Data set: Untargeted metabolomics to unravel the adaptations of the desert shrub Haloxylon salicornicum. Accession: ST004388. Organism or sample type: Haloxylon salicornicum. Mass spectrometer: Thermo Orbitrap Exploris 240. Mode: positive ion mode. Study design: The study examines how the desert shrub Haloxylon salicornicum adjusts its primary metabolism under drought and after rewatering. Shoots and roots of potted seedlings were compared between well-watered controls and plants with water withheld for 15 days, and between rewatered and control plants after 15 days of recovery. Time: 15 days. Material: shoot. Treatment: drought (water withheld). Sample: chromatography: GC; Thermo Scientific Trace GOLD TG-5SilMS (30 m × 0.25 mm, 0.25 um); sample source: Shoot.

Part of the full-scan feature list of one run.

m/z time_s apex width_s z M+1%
117.037 1022 9.1e7 1 1 3
73.047 1024 1.9e8 1 - -
217.071 1026 2.3e8 4 1 14
151.024 1026 9.0e7 4 - -
143.052 1026 8.8e8 4 - -
45.016 1026 1.2e8 2 - -
75.026 1026 1.0e8 2 - -
75.026 1028 7.7e7 0 - -
75.026 1028 8.7e7 0 - -
75.026 1028 9.2e7 1 - -
285.098 1028 7.9e7 4 - -
150.045 1029 8.3e7 4 - -
149.045 1029 9.4e8 4 - -
333.137 1029 3.2e8 4 - -
305.142 1029 2.4e8 4 - -
91.057 1029 8.0e7 3 - -
74.046 1029 7.6e7 4 - -
147.066 1029 2.4e8 4 - -
45.016 1029 1.6e8 0 1 1
167.056 1029 8.9e7 4 - -
73.047 1029 1.4e9 4 1 0
334.139 1029 8.7e7 4 - -
45.016 1029 1.6e8 1 - -
75.026 1029 1.1e8 0 - -
73.047 1034 9.7e7 3 - -
73.047 1035 1.2e8 0 - -
174.113 1039 1.2e8 1 - -
73.047 1039 4.8e8 2 - -
149.045 1039 2.0e8 3 - -
75.026 1041 1.1e8 4 1 2
189.087 1041 7.5e7 2 - -
259.117 1041 1.3e8 2 1 17
73.047 1045 1.2e9 1 1 3
221.085 1046 7.4e7 3 - -
217.108 1046 4.5e8 3 - -
73.047 1046 1.1e9 1 - -
305.142 1046 5.5e8 3 1 26
318.150 1046 2.9e8 3 1 30
45.016 1047 8.6e7 3 - -
73.047 1047 1.2e9 1 - -
149.045 1047 7.3e8 3 - -
191.092 1047 2.4e8 3 1 12
147.066 1047 1.9e8 3 - -
204.100 1047 1.0e8 3 - -
73.047 1051 1.5e8 1 - -
57.070 1053 8.7e7 0 - -
43.055 1054 7.8e7 0 1 4
57.070 1054 1.9e8 1 1 4
71.086 1054 1.1e8 1 1 6
43.054 1054 7.8e7 0 1 4
257.103 1055 1.1e8 2 1 19
245.103 1055 1.8e8 2 1 18
147.066 1055 9.5e7 4 - -
73.047 1055 7.0e8 3 1 0
149.045 1055 3.4e8 4 - -
77.039 1057 1.3e8 2 1 7
105.034 1057 4.5e8 2 1 8
73.047 1062 1.3e9 2 1 0
149.045 1062 2.7e8 2 - -
290.124 1062 8.1e7 1 - -
133.068 1062 7.7e7 1 1 4
73.047 1068 2.1e8 1 1 0
149.045 1068 7.7e7 3 - -
73.047 1071 1.8e8 1 1 0
73.047 1076 1.7e8 1 - -
73.047 1086 2.5e8 2 1 0
337.093 1086 1.3e8 1 1 27
73.047 1091 1.6e8 1 - -
73.047 1091 1.8e8 2 1 0
73.047 1095 2.6e8 1 1 0
57.070 1107 1.9e8 1 1 0
57.070 1107 1.9e8 1 1 0
71.086 1107 1.2e8 1 1 6
43.054 1107 8.1e7 1 1 4
73.047 1111 1.3e8 2 1 0
202.105 1111 8.8e7 2 1 14
73.047 1114 9.2e7 2 - -
73.047 1118 1.5e8 3 1 3
73.047 1128 1.2e8 3 - -
75.026 1128 1.1e8 2 1 2
117.037 1128 1.0e8 1 1 3
73.047 1134 8.4e7 3 - -
73.047 1138 7.6e7 2 - -
149.045 1144 1.0e8 2 - -
73.047 1144 3.7e8 2 1 0
149.045 1150 9.0e7 2 - -
73.047 1150 2.3e8 3 - -
204.100 1157 1.0e8 2 1 13
73.047 1157 4.1e8 2 1 3
149.045 1157 1.2e8 3 - -
159.084 1157 9.4e7 2 1 7
57.070 1158 1.7e8 1 1 5
57.070 1158 1.9e8 1 1 4
71.086 1158 1.2e8 1 - -
43.054 1158 8.0e7 0 1 4
43.054 1159 7.8e7 1 - -
204.100 1162 1.4e8 2 1 14
73.047 1162 2.4e8 1 1 3
149.045 1162 8.5e7 4 - -
73.047 1174 1.9e8 2 1 3
